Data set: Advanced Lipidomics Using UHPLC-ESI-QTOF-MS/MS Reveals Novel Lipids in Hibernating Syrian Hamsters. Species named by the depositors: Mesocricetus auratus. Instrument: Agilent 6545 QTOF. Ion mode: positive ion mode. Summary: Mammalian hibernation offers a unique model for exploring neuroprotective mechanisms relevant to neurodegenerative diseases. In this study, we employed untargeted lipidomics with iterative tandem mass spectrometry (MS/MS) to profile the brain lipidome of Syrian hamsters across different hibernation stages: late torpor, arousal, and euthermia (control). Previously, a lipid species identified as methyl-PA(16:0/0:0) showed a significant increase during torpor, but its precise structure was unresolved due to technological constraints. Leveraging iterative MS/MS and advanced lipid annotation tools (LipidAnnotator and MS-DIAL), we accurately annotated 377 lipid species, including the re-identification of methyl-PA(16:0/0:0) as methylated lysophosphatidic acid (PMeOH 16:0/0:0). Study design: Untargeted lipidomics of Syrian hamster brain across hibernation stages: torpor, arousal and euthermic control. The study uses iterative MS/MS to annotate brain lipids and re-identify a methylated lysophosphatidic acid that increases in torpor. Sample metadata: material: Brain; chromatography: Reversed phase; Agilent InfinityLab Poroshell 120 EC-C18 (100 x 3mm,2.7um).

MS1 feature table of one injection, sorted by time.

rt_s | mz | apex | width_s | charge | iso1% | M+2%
70 | 265.216 | 1.9e3 | 4 | 1 | 20 | -
70 | 283.227 | 1.2e3 | 8 | 1 | 28 | -
70 | 339.261 | 1.1e3 | 4 | - | - | -
70 | 488.367 | 7.9e2 | 5 | - | - | -
70 | 223.116 | 2.1e3 | 116 | - | - | -
70 | 358.278 | 1.1e3 | 4 | - | - | -
70 | 341.278 | 1.1e3 | 6 | - | - | -
70 | 366.300 | 6.7e2 | 3 | - | - | -
70 | 414.320 | 5.3e2 | 9 | - | - | -
70 | 351.194 | 4.6e2 | 4 | - | - | -
70 | 384.310 | 1.9e3 | 4 | - | - | -
70 | 489.369 | 1.3e3 | 3 | 1 | 50 | -
70 | 431.313 | 7.0e2 | 5 | - | - | -
71 | 449.312 | 8.4e2 | 3 | - | - | -
71 | 465.305 | 6.3e2 | 13 | - | - | -
71 | 333.183 | 5.4e2 | 8 | - | - | -
71 | 475.337 | 4.9e2 | 7 | - | - | -
72 | 507.367 | 1.3e3 | 3 | - | - | -
72 | 473.324 | 5.6e2 | 10 | - | - | -
72 | 461.322 | 5.2e2 | 25 | - | - | -
72 | 321.248 | 5.5e2 | 3 | - | - | -
72 | 426.341 | 5.5e2 | 4 | - | - | -
72 | 540.446 | 4.8e2 | 47 | - | - | -
73 | 491.335 | 5.1e2 | 9 | - | - | -
73 | 359.294 | 4.8e2 | 3 | - | - | -
73 | 277.216 | 2.0e3 | 8 | 1 | 31 | -
73 | 317.209 | 1.2e3 | 8 | - | - | -
73 | 518.285 | 1.1e3 | 5 | - | - | -
73 | 296.230 | 8.9e2 | 8 | - | - | -
73 | 467.307 | 4.6e2 | 4 | - | - | -
74 | 458.348 | 4.7e2 | 6 | - | - | -
74 | 135.044 | 4.6e2 | 2 | - | - | -
74 | 358.294 | 1.1e3 | 4 | - | - | -
74 | 534.279 | 7.1e2 | 8 | - | - | -
74 | 543.364 | 5.4e2 | 10 | - | - | -
74 | 555.349 | 1.0e3 | 9 | - | - | -
74 | 454.347 | 9.6e2 | 86 | - | - | -
74 | 150.113 | 8.6e2 | 15 | - | - | -
74 | 516.269 | 5.8e2 | 6 | - | - | -
74 | 505.314 | 5.1e2 | 3 | - | - | -
75 | 276.144 | 5.6e2 | 19 | - | - | -
75 | 305.209 | 5.5e2 | 11 | - | - | -
75 | 496.303 | 2.0e3 | 5 | - | - | -
75 | 343.296 | 1.7e3 | 3 | 1 | 33 | -
75 | 505.363 | 9.0e2 | 3 | - | - | -
75 | 425.301 | 9.0e2 | 5 | - | - | -
75 | 560.332 | 5.1e2 | 6 | - | - | -
75 | 329.268 | 5.0e2 | 8 | - | - | -
75 | 103.131 | 4.9e2 | 14 | - | - | -
75 | 337.212 | 4.6e2 | 4 | - | - | -
76 | 321.241 | 1.1e3 | 6 | - | - | -
76 | 342.299 | 9.8e2 | 4 | - | - | -
76 | 298.274 | 8.0e2 | 2 | - | - | -
76 | 327.253 | 7.1e2 | 10 | - | - | -
76 | 523.371 | 4.9e2 | 4 | - | - | -
76 | 395.299 | 5.1e2 | 9 | - | - | -
76 | 484.383 | 4.8e2 | 5 | - | - | -
77 | 223.064 | 1.5e3 | 3 | 1 | 22 | -
77 | 507.374 | 8.8e2 | 6 | 1 | 33 | -
77 | 297.083 | 5.6e2 | 3 | - | - | -
78 | 488.367 | 5.8e2 | 5 | - | - | -
78 | 109.101 | 5.3e2 | 16 | - | - | -
78 | 126.111 | 5.0e2 | 33 | - | - | -
78 | 110.071 | 1.2e3 | 28 | - | - | -
78 | 230.248 | 6.4e2 | 5 | - | - | -
78 | 428.383 | 5.6e2 | 7 | - | - | -
78 | 505.382 | 5.4e2 | 30 | - | - | -
78 | 254.138 | 5.2e2 | 19 | - | - | -
79 | 294.207 | 8.6e2 | 8 | - | - | -
79 | 169.123 | 4.9e2 | 5 | - | - | -
79 | 558.420 | 4.8e2 | 5 | - | - | -
79 | 524.334 | 5.8e2 | 5 | - | - | -
79 | 221.117 | 5.5e2 | 6 | - | - | -
79 | 566.381 | 4.9e2 | 10 | - | - | -
80 | 408.368 | 5.5e2 | 24 | - | - | -
81 | 413.252 | 8.9e2 | 3 | - | - | -
81 | 429.225 | 5.2e2 | 2 | - | - | -
81 | 198.185 | 4.9e2 | 5 | - | - | -
81 | 417.344 | 5.2e2 | 3 | - | - | -
82 | 400.353 | 1.9e3 | 3 | - | - | -
82 | 353.209 | 9.4e2 | 10 | - | - | -
82 | 324.290 | 7.8e2 | 6 | - | - | -
82 | 293.254 | 4.8e2 | 2 | - | - | -
82 | 401.350 | 9.5e2 | 4 | - | - | -
82 | 444.377 | 5.6e2 | 16 | - | - | -
83 | 337.211 | 7.2e2 | 2 | - | - | -
83 | 276.144 | 4.6e2 | 5 | - | - | -
83 | 281.246 | 1.2e3 | 4 | - | - | -
83 | 298.273 | 8.1e2 | 3 | - | - | -
83 | 367.224 | 5.5e2 | 5 | - | - | -
83 | 343.222 | 5.3e2 | 4 | - | - | -
83 | 142.948 | 4.6e2 | 20 | - | - | -
83 | 337.236 | 6.5e2 | 19 | - | - | -
83 | 397.308 | 5.7e2 | 10 | - | - | -
83 | 393.270 | 5.4e2 | 14 | - | - | -
83 | 473.370 | 4.8e2 | 3 | - | - | -
83 | 425.227 | 4.7e2 | 3 | - | - | -
84 | 383.219 | 9.3e2 | 7 | - | - | -
84 | 516.369 | 7.7e2 | 4 | - | - | -
84 | 377.279 | 8.3e2 | 6 | - | - | -
